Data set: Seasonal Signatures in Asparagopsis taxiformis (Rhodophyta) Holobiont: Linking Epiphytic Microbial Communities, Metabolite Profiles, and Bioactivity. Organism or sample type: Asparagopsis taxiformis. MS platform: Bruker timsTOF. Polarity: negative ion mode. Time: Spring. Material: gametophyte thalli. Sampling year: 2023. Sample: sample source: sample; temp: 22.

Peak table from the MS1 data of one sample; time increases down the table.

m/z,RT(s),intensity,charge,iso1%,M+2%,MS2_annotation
228.8335,398,8.3e3,-,-,-,
237.1140,398,7.4e3,-,-,-,
418.6618,400,4.1e4,1,4,101,
416.6637,400,1.5e4,-,-,-,
265.1487,400,8.6e3,-,-,-,
240.7521,402,9.6e4,-,-,-,
238.7541,402,9.5e4,-,-,-,
586.5193,402,6.9e4,-,-,-,
584.5212,402,5.2e4,-,-,-,
588.5171,402,4.7e4,-,-,-,
424.6685,402,3.6e4,-,-,-,
236.7561,402,3.1e4,-,-,-,
242.7502,402,3.1e4,-,-,-,
422.6630,402,2.8e4,-,-,-,
426.6665,402,2.4e4,-,-,-,
582.5233,402,2.2e4,-,-,-,
346.7578,402,2.0e4,-,-,-,
344.7602,402,2.0e4,-,-,-,
590.5153,402,1.7e4,-,-,-,
498.7058,402,9.9e3,-,-,-,
442.6790,402,9.0e3,-,-,-,
496.7074,402,7.2e3,-,-,-,
504.5939,402,7.0e3,-,-,-,
506.5931,402,6.7e3,-,-,-,
440.6809,402,6.6e3,-,-,-,
500.7035,402,6.3e3,-,-,-,
858.8373,405,2.2e4,1,24,-,
287.2237,408,4.3e4,1,19,-,
750.9067,408,1.4e4,1,25,33,
512.6849,408,1.0e4,-,-,-,
510.6869,408,7.9e3,-,-,-,
514.6829,408,7.0e3,-,-,-,
211.1344,410,5.4e4,1,14,-,C12H19O3-
258.8441,410,4.5e4,-,-,-,
256.8465,410,2.5e4,-,-,-,
260.8421,410,2.2e4,-,-,-,
167.1445,410,1.4e4,-,-,-,
269.2130,410,1.2e4,1,19,-,
284.7423,410,1.0e4,-,-,-,
154.0640,410,1.0e4,-,-,-,
288.7385,410,8.4e3,-,-,-,
286.7406,411,1.9e4,-,-,-,
378.7299,411,6.4e3,-,-,-,
376.7322,411,6.2e3,-,-,-,
317.2162,413,9.4e3,1,19,-,
311.1695,414,1.4e4,1,22,-,
726.4497,415,1.2e4,-,-,-,
724.4514,415,1.2e4,-,-,-,
722.4530,415,8.1e3,-,-,-,
728.4476,415,7.1e3,-,-,-,
466.6482,418,2.2e4,-,-,-,
276.8001,418,2.2e4,-,-,-,
332.7289,418,2.0e4,-,-,-,
591.0490,418,8.9e3,1,24,14,
306.8304,418,6.5e3,-,-,-,
304.8324,418,6.4e3,-,-,-,
238.7542,419,5.4e4,-,-,-,
240.7523,419,5.3e4,-,-,-,
334.7269,419,1.9e4,-,-,-,
236.7563,419,1.8e4,-,-,-,
242.7501,419,1.7e4,-,-,-,
468.6464,419,1.2e4,-,-,-,
464.6503,419,1.1e4,-,-,-,
584.5043,419,1.1e4,-,-,-,
538.5827,419,1.0e4,-,-,-,
540.5805,419,9.9e3,-,-,-,
424.6686,419,9.0e3,-,-,-,
582.5063,419,8.3e3,-,-,-,
586.5035,419,7.3e3,-,-,-,
426.6669,419,6.9e3,-,-,-,
664.4311,419,6.4e3,-,-,-,
666.4281,419,6.4e3,-,-,-,
642.6856,421,7.8e3,-,-,-,
422.7394,422,3.1e4,-,-,-,
424.7373,422,2.9e4,-,-,-,
532.6934,422,9.8e3,-,-,-,
530.6955,422,7.7e3,-,-,-,
512.6364,422,6.8e3,-,-,-,
514.6346,422,6.7e3,-,-,-,
199.1709,424,2.9e5,1,13,-,
388.7500,424,3.1e4,-,-,-,
390.7480,424,2.8e4,-,-,-,
310.8395,424,2.2e4,-,-,-,
712.4520,424,1.5e4,-,-,-,
714.4496,424,1.5e4,-,-,-,
270.8442,424,1.5e4,-,-,-,
419.1076,424,1.3e4,-,-,-,
308.8415,424,1.1e4,-,-,-,
386.7520,424,1.1e4,-,-,-,
312.8375,424,1.0e4,-,-,-,
392.7463,424,1.0e4,-,-,-,
710.4541,424,1.0e4,-,-,-,
716.4477,424,8.8e3,-,-,-,
470.6743,424,7.7e3,-,-,-,
272.8425,424,7.5e3,-,-,-,
397.1260,424,7.3e3,-,-,-,
268.8463,424,6.8e3,-,-,-,
534.6917,424,6.6e3,-,-,-,
297.2445,427,1.1e4,1,24,-,
470.7256,428,4.2e4,-,-,-,
